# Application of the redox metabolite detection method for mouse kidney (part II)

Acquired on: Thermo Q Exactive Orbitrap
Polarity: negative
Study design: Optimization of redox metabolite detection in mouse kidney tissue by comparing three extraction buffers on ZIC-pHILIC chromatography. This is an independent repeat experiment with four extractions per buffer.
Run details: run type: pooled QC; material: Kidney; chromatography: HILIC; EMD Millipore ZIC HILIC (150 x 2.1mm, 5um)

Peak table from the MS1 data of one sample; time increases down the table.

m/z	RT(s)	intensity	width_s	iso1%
114.936	274	3.4e5	62	-
170.019	274	2.5e5	28	-
180.989	274	2.2e5	137	-
185.155	274	1.8e5	13	-
154.087	274	1.6e5	15	-
146.054	274	1.4e5	15	-
162.002	274	1.0e5	6	-
380.986	274	1.0e5	6	-
160.949	274	9.9e4	6	-
309.280	274	8.3e4	4	-
181.051	276	3.9e5	16	-
269.039	276	3.8e5	5	-
312.172	276	2.8e5	6	-
264.160	276	2.3e5	216	-
174.077	276	1.9e5	23	-
363.016	276	1.8e5	21	-
262.153	276	1.4e5	15	-
766.544	276	1.2e5	6	-
278.012	276	9.6e4	9	-
215.005	276	9.4e4	7	-
305.212	276	9.1e4	32	-
584.358	276	8.0e4	13	-
247.010	276	7.9e4	7	-
230.008	277	6.7e5	25	15
244.985	277	5.8e5	116	-
561.991	277	2.3e5	17	-
230.019	277	1.6e5	3	-
125.900	277	1.4e5	10	-
764.568	277	1.4e5	7	-
95.014	277	1.2e5	16	-
135.045	277	1.2e5	22	-
396.996	277	8.3e4	7	-
327.180	277	8.1e4	6	-
295.885	278	1.4e5	19	-
726.996	278	8.7e5	19	-
166.018	278	8.2e5	25	-
414.096	278	7.1e5	22	-
180.993	278	6.1e5	26	26
273.998	278	5.2e5	24	-
158.998	278	3.9e5	18	-
